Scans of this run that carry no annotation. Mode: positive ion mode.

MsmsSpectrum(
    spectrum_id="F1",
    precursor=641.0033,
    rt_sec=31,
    mz_array=[166.9560,287.9519,320.9121,368.9616,407.3888,413.9712,539.9991,602.0267,622.0195,641.0072],
    intensity_array=[175,203,230,175,175,189,317,999,196,540]
)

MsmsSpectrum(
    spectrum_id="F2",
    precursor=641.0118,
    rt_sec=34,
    mz_array=[149.9511,182.9784,210.9151,212.9022,349.0125,455.9943,475.5603,581.9935,602.0290,618.7138],
    intensity_array=[264,222,229,354,173,215,201,187,999,194]
)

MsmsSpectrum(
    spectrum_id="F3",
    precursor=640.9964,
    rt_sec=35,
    mz_array=[242.9301,247.9288,289.9940,480.8537,517.9872,554.9115,577.0358,602.0202,619.9654,640.9997],
    intensity_array=[383,639,290,372,290,290,290,534,290,999]
)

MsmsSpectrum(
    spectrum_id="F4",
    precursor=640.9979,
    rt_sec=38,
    mz_array=[248.9776,262.0562,263.0280,309.9530,349.0040,373.9977,446.8271,457.7367,602.0230,603.0212],
    intensity_array=[173,237,173,180,187,187,194,273,999,201]
)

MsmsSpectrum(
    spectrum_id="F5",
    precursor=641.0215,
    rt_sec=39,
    mz_array=[210.9102,226.9126,328.9985,336.7736,439.9660,459.7863,501.9847,517.9839,601.9782,602.0176],
    intensity_array=[250,322,333,312,375,260,250,250,281,999]
)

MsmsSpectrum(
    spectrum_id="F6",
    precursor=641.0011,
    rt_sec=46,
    mz_array=[307.9510,311.9500,393.9696,526.7505,533.9954,557.3677,585.3996,602.0208,603.0268,641.0011],
    intensity_array=[215,254,277,223,192,238,230,876,553,999]
)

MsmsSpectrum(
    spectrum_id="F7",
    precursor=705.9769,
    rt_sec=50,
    mz_array=[86.0964,333.9520,563.9660,602.0101,619.0047,643.9080,644.0057,645.0413,685.9901,705.9841],
    intensity_array=[107,96,127,114,117,169,999,155,117,796]
)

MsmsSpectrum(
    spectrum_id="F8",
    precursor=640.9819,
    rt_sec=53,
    mz_array=[168.9768,172.9866,316.8725,319.1063,338.0072,343.9683,537.9829,602.0223,617.9749,621.8053],
    intensity_array=[397,534,342,411,588,356,492,999,465,383]
)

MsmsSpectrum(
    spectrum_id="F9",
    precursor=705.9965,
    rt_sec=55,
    mz_array=[84.0784,84.9064,121.0975,508.7980,546.0315,602.0115,615.9750,644.0104,685.9719,689.7573],
    intensity_array=[85,102,82,85,125,138,102,999,128,112]
)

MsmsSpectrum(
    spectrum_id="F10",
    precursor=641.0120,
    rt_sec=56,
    mz_array=[387.9870,420.0105,439.9452,501.0020,517.9853,562.0074,582.0169,602.0228,619.4014,641.0089],
    intensity_array=[242,257,227,235,340,265,363,999,280,409]
)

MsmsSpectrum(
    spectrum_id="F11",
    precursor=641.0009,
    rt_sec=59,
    mz_array=[215.0354,289.9454,327.0001,405.3768,517.9952,542.0031,562.0079,602.0218,621.8835,641.0052],
    intensity_array=[102,98,147,128,170,155,166,415,143,999]
)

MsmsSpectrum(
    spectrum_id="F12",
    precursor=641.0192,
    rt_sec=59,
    mz_array=[204.9842,239.1021,243.9597,374.9392,375.9528,386.7313,501.9948,518.0017,540.0093,602.0233],
    intensity_array=[161,186,192,292,180,248,285,248,441,999]
)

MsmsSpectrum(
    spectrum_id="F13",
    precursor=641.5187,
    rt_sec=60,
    mz_array=[183.9540,206.9705,244.9244,353.9686,494.0286,518.0157,602.0194,604.0139,637.9696,641.5179],
    intensity_array=[636,527,472,581,545,763,999,545,472,599]
)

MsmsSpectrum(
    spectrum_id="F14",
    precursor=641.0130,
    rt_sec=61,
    mz_array=[186.9563,191.9465,463.7288,479.9714,497.0758,519.3746,539.9973,602.0259,603.0296,606.6669],
    intensity_array=[165,230,194,187,180,165,180,999,180,187]
)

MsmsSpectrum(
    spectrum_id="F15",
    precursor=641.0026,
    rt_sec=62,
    mz_array=[230.9133,248.9846,333.0609,494.4868,557.5236,577.0903,601.6374,602.0245,604.0215,641.0064],
    intensity_array=[140,144,131,148,144,144,140,763,192,999]
)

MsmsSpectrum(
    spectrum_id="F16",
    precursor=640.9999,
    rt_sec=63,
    mz_array=[221.9351,350.9382,455.9890,476.7527,480.9753,597.9551,602.0218,617.6336,617.9557,641.0066],
    intensity_array=[282,165,245,172,172,153,539,178,257,999]
)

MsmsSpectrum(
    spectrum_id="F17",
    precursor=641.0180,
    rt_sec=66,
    mz_array=[170.9629,311.9472,338.2083,402.8341,502.0177,558.8906,583.3236,602.0172,602.9883,603.0729],
    intensity_array=[417,582,492,417,388,462,417,999,507,447]
)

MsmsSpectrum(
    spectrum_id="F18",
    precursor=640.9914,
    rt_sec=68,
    mz_array=[173.9660,228.9460,373.9693,453.9941,456.9933,475.3705,505.1599,602.0258,606.5866,617.9559],
    intensity_array=[292,207,254,200,192,207,192,999,192,200]
)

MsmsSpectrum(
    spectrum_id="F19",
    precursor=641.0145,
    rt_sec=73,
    mz_array=[288.9282,298.9939,329.9620,373.9659,448.4614,542.0226,562.0177,582.0216,602.0205,602.4056],
    intensity_array=[297,360,333,288,288,378,288,333,999,324]
)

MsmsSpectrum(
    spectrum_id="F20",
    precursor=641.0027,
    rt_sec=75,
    mz_array=[204.9751,246.9189,313.9630,435.9959,529.0457,538.7122,580.0025,602.0141,637.9825,641.0043],
    intensity_array=[105,87,78,115,90,78,71,385,74,999]
)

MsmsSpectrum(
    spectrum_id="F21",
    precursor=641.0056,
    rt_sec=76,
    mz_array=[210.9180,224.9178,324.9357,340.9144,353.9518,435.9853,527.8972,550.6856,602.0242,641.0007],
    intensity_array=[182,204,210,295,204,255,216,216,414,999]
)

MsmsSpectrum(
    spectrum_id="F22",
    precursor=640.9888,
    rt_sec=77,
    mz_array=[359.3480,373.9592,420.1812,439.9760,517.9441,542.0012,557.1506,561.8759,582.0147,602.0276],
    intensity_array=[304,315,369,380,282,250,347,271,260,999]
)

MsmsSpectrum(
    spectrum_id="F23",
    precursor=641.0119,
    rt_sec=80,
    mz_array=[289.1661,327.9952,403.0231,475.9991,582.0269,602.0186,603.0232,616.5618,617.9761,641.0029],
    intensity_array=[152,141,147,152,201,576,282,157,136,999]
)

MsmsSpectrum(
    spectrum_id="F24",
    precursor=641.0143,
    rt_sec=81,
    mz_array=[104.0379,212.9190,238.9257,316.9366,349.3785,422.0900,425.9059,455.7771,562.0192,602.0176],
    intensity_array=[305,222,315,333,426,259,296,268,259,999]
)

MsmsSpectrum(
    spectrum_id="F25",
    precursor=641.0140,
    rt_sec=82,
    mz_array=[207.9458,318.9572,435.9803,477.9787,518.0065,538.0229,582.0150,591.3543,602.0162,612.8754],
    intensity_array=[247,269,337,269,820,269,404,314,999,404]
)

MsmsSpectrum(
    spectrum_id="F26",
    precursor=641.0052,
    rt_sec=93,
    mz_array=[187.0402,226.9730,254.9332,300.8876,360.2066,566.7073,583.0032,602.0266,637.9752,641.0137],
    intensity_array=[300,366,260,252,260,300,260,999,268,885]
)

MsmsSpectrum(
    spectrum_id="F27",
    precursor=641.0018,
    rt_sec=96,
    mz_array=[361.9721,373.9671,397.9684,557.6949,562.0141,578.9119,593.4394,602.0386,603.0313,641.0068],
    intensity_array=[652,632,999,591,754,571,571,999,877,897]
)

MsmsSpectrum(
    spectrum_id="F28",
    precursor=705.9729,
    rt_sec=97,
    mz_array=[86.0926,88.1140,165.0236,244.9270,265.9428,398.9616,505.3896,603.0240,622.0364,644.0121],
    intensity_array=[65,88,81,65,78,91,75,96,88,999]
)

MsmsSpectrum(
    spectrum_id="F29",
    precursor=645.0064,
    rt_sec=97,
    mz_array=[186.9586,269.9404,355.9403,524.1044,558.9633,586.8904,602.0339,603.0269,620.1044,640.0331],
    intensity_array=[380,436,338,380,352,352,999,521,380,450]
)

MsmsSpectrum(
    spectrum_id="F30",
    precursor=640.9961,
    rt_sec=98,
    mz_array=[243.9427,269.9291,271.9335,370.9421,395.9737,518.0080,551.2148,562.0083,602.0223,603.0499],
    intensity_array=[362,353,490,284,382,245,215,735,999,284]
)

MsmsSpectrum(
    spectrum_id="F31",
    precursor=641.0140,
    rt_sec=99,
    mz_array=[313.2102,319.9214,329.8720,523.0179,556.6906,565.7631,572.7103,602.0225,603.0240,641.0070],
    intensity_array=[204,237,184,217,217,171,171,900,250,999]
)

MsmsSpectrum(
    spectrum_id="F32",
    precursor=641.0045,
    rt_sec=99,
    mz_array=[301.9401,353.8351,402.8486,498.0154,567.6851,572.7784,582.9144,602.0203,603.0060,617.9576],
    intensity_array=[187,213,200,193,232,174,258,999,226,322]
)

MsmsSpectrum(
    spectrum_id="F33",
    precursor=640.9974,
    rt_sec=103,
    mz_array=[227.9328,346.9611,351.9694,391.0348,393.8215,544.7095,602.0205,603.0239,616.2256,641.0060],
    intensity_array=[507,462,432,477,403,462,760,507,522,999]
)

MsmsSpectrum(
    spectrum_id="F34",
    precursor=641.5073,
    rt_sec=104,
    mz_array=[156.9588,162.9675,213.9289,328.0009,353.9636,392.9584,402.8841,507.7540,581.9877,602.0136],
    intensity_array=[214,245,275,316,235,235,245,326,224,999]
)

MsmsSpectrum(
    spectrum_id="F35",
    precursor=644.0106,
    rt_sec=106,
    mz_array=[299.9880,329.9544,446.1003,468.9400,521.7064,582.0195,602.0246,640.9970,641.5019,644.0078],
    intensity_array=[34,32,35,25,30,41,103,169,35,999]
)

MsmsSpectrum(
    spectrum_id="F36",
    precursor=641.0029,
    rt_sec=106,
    mz_array=[247.9327,274.9323,413.9742,418.9536,525.8279,561.6192,562.0009,602.0345,604.0251,640.9991],
    intensity_array=[134,184,167,156,212,145,223,647,145,999]
)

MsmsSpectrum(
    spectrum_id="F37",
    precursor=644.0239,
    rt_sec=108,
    mz_array=[268.8281,478.9373,562.0095,563.2637,582.0374,601.9748,602.0258,603.0439,622.0467,641.0037],
    intensity_array=[145,141,197,155,173,202,347,248,159,999]
)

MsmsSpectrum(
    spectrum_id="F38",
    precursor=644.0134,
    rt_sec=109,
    mz_array=[189.9446,362.0284,437.3185,602.0211,602.0726,603.0311,622.9794,641.0093,641.2481,644.0095],
    intensity_array=[33,42,35,151,44,37,38,127,41,999]
)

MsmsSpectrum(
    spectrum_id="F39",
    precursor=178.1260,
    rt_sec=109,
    mz_array=[84.0832,84.9592,119.0494,120.0546,149.0141,154.0919,155.9780,159.9743,178.1225],
    intensity_array=[51,75,302,66,96,96,69,48,999]
)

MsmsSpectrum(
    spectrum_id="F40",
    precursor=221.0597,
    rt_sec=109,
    mz_array=[108.0676,116.0524,165.0931,170.0709,172.1150,185.0831,186.0916,187.0972,209.1335,221.0604],
    intensity_array=[58,73,75,75,107,117,372,92,85,999]
)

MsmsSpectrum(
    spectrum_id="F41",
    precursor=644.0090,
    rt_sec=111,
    mz_array=[336.0008,371.9695,468.8258,602.0198,603.0357,617.7875,641.0080,641.5070,642.0117,644.0123],
    intensity_array=[60,59,60,166,103,90,464,88,72,999]
)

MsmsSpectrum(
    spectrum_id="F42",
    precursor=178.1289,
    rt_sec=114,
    mz_array=[119.0479,122.0247],
    intensity_array=[999,199]
)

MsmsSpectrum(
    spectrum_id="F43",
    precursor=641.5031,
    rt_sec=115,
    mz_array=[124.0292,210.9179,215.0230,330.9482,376.9142,517.9623,517.9959,570.3176,602.0276,637.9719],
    intensity_array=[245,227,227,372,227,236,436,254,999,254]
)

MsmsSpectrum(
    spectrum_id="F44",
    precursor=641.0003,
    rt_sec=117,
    mz_array=[167.9408,223.0009,453.9917,494.1158,522.6121,582.0227,602.0157,603.0245,622.0321,641.0087],
    intensity_array=[135,149,139,144,187,312,802,187,144,999]
)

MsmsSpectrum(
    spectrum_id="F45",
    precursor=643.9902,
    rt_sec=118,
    mz_array=[335.9667,436.7700,530.9917,542.8994,582.0187,602.0240,609.7334,621.9788,641.0063,641.5099],
    intensity_array=[300,290,300,280,330,839,400,290,999,410]
)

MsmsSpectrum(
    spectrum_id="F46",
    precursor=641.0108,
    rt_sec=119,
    mz_array=[379.0191,457.9979,510.9633,518.0026,562.0084,582.0011,602.0240,603.0265,622.0400,641.0039],
    intensity_array=[132,124,124,155,194,117,999,140,187,673]
)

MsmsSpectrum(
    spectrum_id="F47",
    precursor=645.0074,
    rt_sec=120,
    mz_array=[109.9395,164.9320,393.7784,409.3911,602.0365,604.2433,641.5039,641.5471,643.0130,645.0169],
    intensity_array=[344,333,355,355,344,322,954,399,488,999]
)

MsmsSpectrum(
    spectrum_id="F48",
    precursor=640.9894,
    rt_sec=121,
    mz_array=[290.9417,435.9852,518.0081,565.0855,576.7151,582.0192,583.0465,601.9387,602.0190,637.9750],
    intensity_array=[241,259,415,175,168,168,193,175,999,168]
)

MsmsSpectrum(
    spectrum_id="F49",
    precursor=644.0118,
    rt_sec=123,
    mz_array=[336.9436,425.0572,427.1864,455.9855,602.0201,603.0244,610.8647,641.0076,641.4924,644.0123],
    intensity_array=[59,61,63,63,344,75,77,276,65,999]
)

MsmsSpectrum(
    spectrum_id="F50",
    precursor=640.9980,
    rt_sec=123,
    mz_array=[185.9489,246.9220,394.9940,446.7369,518.0156,582.0375,602.0221,603.0249,627.9141,641.0034],
    intensity_array=[82,76,85,82,161,97,641,108,79,999]
)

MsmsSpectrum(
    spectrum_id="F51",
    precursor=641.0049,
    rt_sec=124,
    mz_array=[222.9957,326.3564,369.0937,389.8271,407.0265,416.9688,540.0126,597.9567,602.0178,641.0041],
    intensity_array=[130,111,104,111,115,115,118,159,370,999]
)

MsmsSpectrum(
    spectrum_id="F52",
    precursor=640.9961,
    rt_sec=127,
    mz_array=[205.0356,217.0872,331.2068,331.9340,349.2049,368.0120,413.0323,514.9415,602.0225,641.0038],
    intensity_array=[271,192,232,218,225,245,318,199,715,999]
)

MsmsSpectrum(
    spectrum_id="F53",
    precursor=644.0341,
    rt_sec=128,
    mz_array=[184.9706,289.9551,329.8223,353.9648,470.0598,567.9566,602.0209,603.0311,641.0084,641.4934],
    intensity_array=[108,103,108,100,126,97,322,120,999,158]
)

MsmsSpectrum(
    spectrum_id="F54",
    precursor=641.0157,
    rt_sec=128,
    mz_array=[186.9694,247.9353,260.9637,265.9531,309.9592,468.3675,602.0217,603.0192,621.7311,637.9705],
    intensity_array=[139,252,139,126,156,126,999,169,126,200]
)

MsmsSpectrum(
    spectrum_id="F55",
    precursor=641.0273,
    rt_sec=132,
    mz_array=[206.9227,209.9708,263.9514,325.0904,345.9599,389.0514,503.0140,532.8640,602.0161,603.0193],
    intensity_array=[110,126,110,110,118,114,122,134,999,197]
)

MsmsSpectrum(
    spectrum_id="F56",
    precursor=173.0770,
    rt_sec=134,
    mz_array=[80.9968,125.9613,125.9873,128.1068,131.9301,132.0003,139.0078,139.0703,149.9413,150.0158],
    intensity_array=[400,291,363,309,472,345,436,600,436,999]
)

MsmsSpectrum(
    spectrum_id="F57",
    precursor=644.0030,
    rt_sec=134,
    mz_array=[496.7446,538.0123,573.7175,602.0215,603.0293,604.0229,622.0215,641.0071,641.4955,644.0063],
    intensity_array=[77,75,75,246,75,70,141,363,141,999]
)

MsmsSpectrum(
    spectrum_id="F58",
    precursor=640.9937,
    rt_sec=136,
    mz_array=[147.0123,186.9632,204.0929,237.1040,334.0013,340.0248,562.0103,602.0296,617.9612,641.0012],
    intensity_array=[238,293,333,278,254,230,309,999,333,753]
)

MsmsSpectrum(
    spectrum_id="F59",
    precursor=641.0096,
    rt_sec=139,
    mz_array=[336.9497,348.8686,371.9620,392.9804,602.0278,603.0219,603.0574,610.9260,610.9554,641.0066],
    intensity_array=[111,108,134,123,728,156,130,134,126,999]
)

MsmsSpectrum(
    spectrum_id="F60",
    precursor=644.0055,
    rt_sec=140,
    mz_array=[112.9641,170.9704,438.9952,497.9164,524.2325,602.0265,632.0152,637.9667,641.0072,644.0043],
    intensity_array=[39,52,42,45,55,203,49,59,232,999]
)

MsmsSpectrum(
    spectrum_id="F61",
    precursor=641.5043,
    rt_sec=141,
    mz_array=[177.1614,277.9099,393.9613,412.9250,452.9271,482.1036,491.4156,540.0150,602.0322,641.5070],
    intensity_array=[202,221,183,202,209,190,278,215,999,816]
)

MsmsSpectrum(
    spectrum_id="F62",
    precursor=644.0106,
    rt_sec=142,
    mz_array=[297.0573,457.9988,518.0049,591.0228,597.9666,602.0297,603.0480,622.0333,641.0037,644.0115],
    intensity_array=[65,85,93,83,99,422,79,190,300,999]
)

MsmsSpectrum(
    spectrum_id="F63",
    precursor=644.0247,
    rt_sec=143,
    mz_array=[212.9131,334.8942,339.2183,499.9874,519.7470,602.0164,603.0335,608.2601,641.0067,641.5063],
    intensity_array=[187,204,228,187,193,760,315,199,999,660]
)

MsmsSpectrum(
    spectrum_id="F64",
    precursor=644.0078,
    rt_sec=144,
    mz_array=[127.9473,176.9249,540.0269,542.0028,561.9883,602.0237,603.0341,617.9634,641.0092,641.4990],
    intensity_array=[122,143,115,115,136,388,133,126,999,258]
)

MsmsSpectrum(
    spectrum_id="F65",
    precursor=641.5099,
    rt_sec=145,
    mz_array=[185.0072,245.9326,301.8619,309.9960,502.0014,540.0054,551.4788,582.0264,602.0146,641.5037],
    intensity_array=[282,252,374,335,343,305,252,931,869,999]
)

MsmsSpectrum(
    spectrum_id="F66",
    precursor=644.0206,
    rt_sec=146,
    mz_array=[319.0421,380.9411,579.5509,602.0218,616.9846,622.0252,641.0125,641.5029,642.0252,644.0127],
    intensity_array=[48,52,50,148,50,52,505,131,65,999]
)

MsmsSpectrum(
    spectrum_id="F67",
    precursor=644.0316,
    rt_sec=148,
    mz_array=[519.9965,531.1816,540.0087,582.0120,601.9749,602.0245,617.0574,622.0238,641.0049,641.4933],
    intensity_array=[110,120,134,209,172,570,233,137,999,130]
)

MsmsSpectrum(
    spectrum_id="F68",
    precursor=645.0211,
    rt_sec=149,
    mz_array=[170.9186,267.9327,466.7620,518.0168,535.3860,585.0152,602.0305,603.0237,622.0283,641.5107],
    intensity_array=[378,605,378,424,378,363,681,999,424,666]
)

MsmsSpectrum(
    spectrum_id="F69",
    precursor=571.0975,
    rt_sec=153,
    mz_array=[279.0900,293.0132,294.0164,301.0725,302.0762,303.0720],
    intensity_array=[62,169,24,999,134,32]
)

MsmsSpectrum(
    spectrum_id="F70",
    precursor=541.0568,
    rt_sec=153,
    mz_array=[116.0262,156.0110,157.0129,158.0077,271.0315,272.0328,273.0270],
    intensity_array=[23,541,40,27,999,124,78]
)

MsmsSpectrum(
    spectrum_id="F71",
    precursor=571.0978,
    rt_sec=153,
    mz_array=[293.0140,294.0164,301.0732,302.0755,303.0712],
    intensity_array=[199,29,999,146,35]
)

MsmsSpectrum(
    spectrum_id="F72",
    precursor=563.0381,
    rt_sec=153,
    mz_array=[156.0121,271.0312,272.0338,279.0909,293.0131,294.0157,295.0092,311.0240,345.0000,363.0085],
    intensity_array=[173,219,35,155,999,151,92,83,118,118]
)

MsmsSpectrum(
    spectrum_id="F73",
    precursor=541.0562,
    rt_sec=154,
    mz_array=[108.0443,156.0114,157.0157,158.0095,271.0316,272.0351,273.0290],
    intensity_array=[23,541,37,23,999,124,74]
)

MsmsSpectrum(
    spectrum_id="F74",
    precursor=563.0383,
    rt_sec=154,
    mz_array=[156.0096,271.0299,279.0864,290.0028,293.0138,294.0152,295.0115,311.0239,344.9989,363.0074],
    intensity_array=[87,147,34,28,999,129,113,71,52,69]
)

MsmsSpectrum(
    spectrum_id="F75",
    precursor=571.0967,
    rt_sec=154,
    mz_array=[293.0121,294.0164,301.0739,302.0750,303.0702],
    intensity_array=[216,20,999,128,54]
)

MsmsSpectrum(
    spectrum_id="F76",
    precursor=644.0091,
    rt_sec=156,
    mz_array=[123.9971,297.9921,497.8576,521.8770,602.0187,603.0103,640.8478,641.0002,641.5084,644.0082],
    intensity_array=[89,86,89,86,234,121,109,180,115,999]
)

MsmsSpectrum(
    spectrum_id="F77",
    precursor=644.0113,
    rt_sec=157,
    mz_array=[272.9274,429.9953,518.0029,602.0244,607.3841,622.0185,640.9059,641.0059,641.5160,644.0063],
    intensity_array=[76,78,86,147,93,93,88,471,150,999]
)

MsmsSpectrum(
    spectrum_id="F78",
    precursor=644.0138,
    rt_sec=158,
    mz_array=[208.8947,298.8978,318.0111,582.0157,602.0273,621.9930,625.0316,640.9918,641.4977,644.0084],
    intensity_array=[69,76,81,74,204,81,81,204,179,999]
)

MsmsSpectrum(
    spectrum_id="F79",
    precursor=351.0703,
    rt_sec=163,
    mz_array=[120.9771,173.0948,197.9716,205.0894,286.9825,313.1063,323.9912,348.0185,349.1957,351.0695],
    intensity_array=[55,288,51,138,55,68,55,85,74,999]
)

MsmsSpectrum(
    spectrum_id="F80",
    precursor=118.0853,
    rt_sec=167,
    mz_array=[91.0514,95.0094,118.0864],
    intensity_array=[39,43,999]
)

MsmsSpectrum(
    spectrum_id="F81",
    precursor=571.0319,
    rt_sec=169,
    mz_array=[108.0447,156.0111,157.0137,285.0204,286.0230,287.0173,288.0194],
    intensity_array=[32,599,48,999,127,381,38]
)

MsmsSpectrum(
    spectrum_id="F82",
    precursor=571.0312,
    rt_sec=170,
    mz_array=[108.0439,156.0112,157.0144,158.0061,285.0206,286.0229,287.0169,288.0197],
    intensity_array=[23,579,45,27,999,143,370,33]
)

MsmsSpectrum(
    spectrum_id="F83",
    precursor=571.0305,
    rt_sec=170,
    mz_array=[130.0153,156.0116,157.0144,158.0101,285.0209,286.0226,287.0166,288.0210],
    intensity_array=[28,520,31,30,999,128,344,36]
)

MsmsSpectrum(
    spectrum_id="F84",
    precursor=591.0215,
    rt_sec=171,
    mz_array=[156.0103,168.9268,282.0765,285.0204,307.0014,308.0057,308.9975,313.9994,358.9869,360.9849],
    intensity_array=[69,38,48,136,999,79,322,44,68,55]
)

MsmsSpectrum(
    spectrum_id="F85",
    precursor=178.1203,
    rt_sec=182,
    mz_array=[118.9164,119.0499,150.0115,158.9681,168.0342,172.9486,172.9890,175.8342,178.1224],
    intensity_array=[80,488,57,107,50,45,67,57,999]
)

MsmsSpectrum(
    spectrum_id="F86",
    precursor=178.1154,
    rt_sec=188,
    mz_array=[91.0533,110.9054,112.9886,119.0477,128.9476,158.9573],
    intensity_array=[677,403,419,999,435,548]
)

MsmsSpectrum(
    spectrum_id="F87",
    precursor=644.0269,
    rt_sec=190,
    mz_array=[331.2126,465.1524,542.0098,562.0082,602.0151,603.0220,637.9738,641.0066,641.5062,642.0143],
    intensity_array=[219,170,196,245,335,317,223,999,250,196]
)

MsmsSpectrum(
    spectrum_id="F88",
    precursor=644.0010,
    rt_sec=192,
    mz_array=[250.9154,272.9331,432.0848,432.3877,519.8911,580.9623,601.9987,606.8297,641.0061,642.0098],
    intensity_array=[185,202,213,202,185,230,449,185,999,180]
)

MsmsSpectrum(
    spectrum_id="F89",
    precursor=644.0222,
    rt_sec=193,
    mz_array=[288.9449,301.8815,310.0101,383.0053,422.7683,582.0108,602.0268,625.2885,641.0129,641.5067],
    intensity_array=[479,316,336,316,479,306,540,306,877,999]
)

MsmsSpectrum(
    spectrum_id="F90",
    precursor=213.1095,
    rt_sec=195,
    mz_array=[84.9586,131.9300,142.9494,172.9508,178.9973,195.1294,201.9242,203.0185,207.0866,213.1073],
    intensity_array=[70,75,68,73,70,156,101,70,81,999]
)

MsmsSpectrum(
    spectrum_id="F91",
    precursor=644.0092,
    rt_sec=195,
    mz_array=[118.9614,196.8838,310.1325,497.9986,510.2085,572.8853,581.0087,602.0280,641.0003,644.0109],
    intensity_array=[83,88,91,129,115,102,96,330,544,999]
)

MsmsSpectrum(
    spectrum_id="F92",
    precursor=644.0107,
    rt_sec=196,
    mz_array=[455.9864,469.3672,481.9770,493.0876,523.4430,602.0302,603.0218,640.9888,641.5141,644.0131],
    intensity_array=[109,112,106,109,106,285,143,155,106,999]
)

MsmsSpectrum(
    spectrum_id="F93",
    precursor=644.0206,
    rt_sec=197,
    mz_array=[140.9505,339.7175,352.9417,372.0155,602.0296,620.9464,641.0016,641.5067,642.0153,644.0145],
    intensity_array=[63,71,61,86,199,65,252,155,95,999]
)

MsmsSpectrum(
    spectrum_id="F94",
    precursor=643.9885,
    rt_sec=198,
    mz_array=[318.9781,393.9659,413.1737,510.3631,517.9952,602.0201,603.0469,622.0255,641.0070,641.5079],
    intensity_array=[306,405,315,360,351,999,423,306,756,531]
)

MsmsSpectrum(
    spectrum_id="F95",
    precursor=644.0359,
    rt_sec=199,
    mz_array=[118.9559,194.8554,289.0325,336.9580,562.0137,602.0140,612.0795,640.9999,641.5170,641.7503],
    intensity_array=[186,152,171,181,152,309,176,999,200,186]
)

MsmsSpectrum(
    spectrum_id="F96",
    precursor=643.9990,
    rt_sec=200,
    mz_array=[243.9458,455.9831,474.0058,479.9886,513.9614,562.0019,566.8690,602.0249,622.0347,641.0051],
    intensity_array=[198,143,154,148,176,198,165,406,154,999]
)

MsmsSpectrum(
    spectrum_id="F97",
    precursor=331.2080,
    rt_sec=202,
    mz_array=[81.0689,157.0263,176.9897,211.0072,280.8799,288.9668,290.0114,309.0670,329.1979,331.2111],
    intensity_array=[39,51,39,48,39,46,57,51,147,999]
)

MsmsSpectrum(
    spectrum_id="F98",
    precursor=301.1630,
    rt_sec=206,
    mz_array=[107.0660,160.9067,166.9472,212.9494,219.0522,233.0177,255.1873,277.0515,283.1783,301.1614],
    intensity_array=[104,85,107,140,94,88,79,76,192,999]
)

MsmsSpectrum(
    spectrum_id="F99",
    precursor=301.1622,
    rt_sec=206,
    mz_array=[148.9366,163.1489,184.9556,205.0258,212.1054,213.1066,241.1384,255.1567,299.2533,301.1591],
    intensity_array=[58,62,129,56,82,60,65,93,58,999]
)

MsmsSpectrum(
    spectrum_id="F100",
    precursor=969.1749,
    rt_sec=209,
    mz_array=[311.0791,333.0605,355.0441,367.0345,385.0491,387.0491,513.0672,659.1024,660.1053,661.0920],
    intensity_array=[146,69,141,77,570,97,104,999,304,116]
)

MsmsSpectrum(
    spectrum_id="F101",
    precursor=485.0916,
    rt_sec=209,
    mz_array=[156.0124,156.0744,218.0199,311.0811,312.0835,367.0425,370.0258,385.0476,387.0474,403.0644],
    intensity_array=[116,163,73,999,131,117,132,628,102,78]
)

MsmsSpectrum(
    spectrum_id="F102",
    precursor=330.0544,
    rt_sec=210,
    mz_array=[108.0455,154.0582,156.0099,156.0746,212.0450,214.0854,248.0543,271.0432,311.0813,330.0585],
    intensity_array=[192,131,362,250,113,116,113,165,448,999]
)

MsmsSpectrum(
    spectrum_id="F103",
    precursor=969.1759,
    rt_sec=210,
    mz_array=[311.0801,333.0610,355.0450,367.0378,385.0486,659.1027,660.1047,661.1041,665.1359,677.1047],
    intensity_array=[201,162,609,118,398,999,344,124,145,110]
)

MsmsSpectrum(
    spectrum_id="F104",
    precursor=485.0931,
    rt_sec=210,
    mz_array=[156.0126,156.0746,245.0986,311.0792,312.0859,367.0316,369.0192,370.0274,385.0489,386.0505],
    intensity_array=[125,123,111,999,119,105,125,228,821,137]
)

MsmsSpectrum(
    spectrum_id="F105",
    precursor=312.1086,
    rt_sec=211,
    mz_array=[92.0492,108.0442,154.0616,155.0677,156.0111,156.0766,157.0783,173.0579,218.0233,245.1035],
    intensity_array=[156,241,78,83,594,999,72,69,146,196]
)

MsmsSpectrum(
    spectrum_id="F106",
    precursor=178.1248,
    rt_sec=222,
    mz_array=[119.0493,120.0495,135.9226,155.9716,172.9458,178.1214],
    intensity_array=[270,134,59,54,72,999]
)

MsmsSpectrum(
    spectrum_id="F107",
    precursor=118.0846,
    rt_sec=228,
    mz_array=[95.0161,100.9938,118.0858],
    intensity_array=[82,75,999]
)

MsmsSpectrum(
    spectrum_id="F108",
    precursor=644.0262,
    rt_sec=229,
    mz_array=[247.0793,266.9022,296.9950,355.1929,556.7877,577.2109,602.0231,618.8336,641.0139,641.9969],
    intensity_array=[487,400,362,462,425,375,749,425,999,537]
)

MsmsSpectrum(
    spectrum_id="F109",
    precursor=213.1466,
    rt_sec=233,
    mz_array=[90.8975,93.0700,111.0798,130.0183,149.9362,158.0250,178.2061,195.1166,196.0166,213.1447],
    intensity_array=[74,66,79,61,105,61,63,200,74,999]
)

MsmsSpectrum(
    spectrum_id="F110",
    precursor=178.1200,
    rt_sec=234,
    mz_array=[119.0478,121.0652,146.9626,159.0789,178.1215],
    intensity_array=[244,45,79,71,999]
)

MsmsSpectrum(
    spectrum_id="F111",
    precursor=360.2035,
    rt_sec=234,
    mz_array=[117.0685,238.0157,253.1149,255.2357,264.0805,313.1980,318.8692,339.2205,340.2091,345.8239],
    intensity_array=[388,400,353,282,294,999,353,329,388,376]
)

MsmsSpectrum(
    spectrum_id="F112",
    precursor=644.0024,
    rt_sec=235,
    mz_array=[250.9169,356.9946,424.8767,430.9592,552.7903,602.0309,622.2336,641.0076,641.5126,644.0098],
    intensity_array=[98,98,147,104,104,126,107,178,98,999]
)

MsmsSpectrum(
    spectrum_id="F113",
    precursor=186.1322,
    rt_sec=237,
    mz_array=[93.0345,95.0184,97.0353,100.9688,145.1065,153.0782,163.1146,164.1138,181.1249,186.1294],
    intensity_array=[83,70,72,55,176,72,999,180,384,338]
)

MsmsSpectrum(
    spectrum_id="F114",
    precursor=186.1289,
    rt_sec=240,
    mz_array=[84.9607,127.0943,145.1053,148.9925,161.0971,162.9147,163.1156,164.1163,181.1273,182.1347],
    intensity_array=[91,169,177,94,89,94,999,86,595,97]
)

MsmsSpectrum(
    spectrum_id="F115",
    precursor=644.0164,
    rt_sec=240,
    mz_array=[241.8667,249.1041,319.9824,442.4577,509.4438,557.0591,602.0217,606.2880,641.0038,644.0110],
    intensity_array=[98,116,83,127,98,86,148,92,181,999]
)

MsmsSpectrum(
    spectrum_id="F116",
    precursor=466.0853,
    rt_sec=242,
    mz_array=[154.0577,155.0676,212.9500,275.0572,304.1639,310.0782,313.0308,350.9797,447.0309,466.0880],
    intensity_array=[139,304,109,94,94,165,100,88,88,999]
)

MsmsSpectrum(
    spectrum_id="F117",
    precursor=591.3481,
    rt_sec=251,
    mz_array=[178.0748,179.0804,191.0856,192.0873,205.0971,218.1069,233.1330,278.0197,278.1890,279.1931],
    intensity_array=[30,33,60,29,24,22,145,21,999,225]
)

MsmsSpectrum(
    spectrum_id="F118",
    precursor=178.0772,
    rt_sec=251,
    mz_array=[85.0047,119.0478,133.0658,150.9496,151.0727,154.9384,176.0613,178.0788],
    intensity_array=[103,189,103,96,93,89,58,999]
)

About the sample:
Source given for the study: Homo sapiens
Instrument: maXis
Study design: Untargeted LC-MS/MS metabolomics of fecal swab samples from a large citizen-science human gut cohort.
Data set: AmericanGut3K dataset
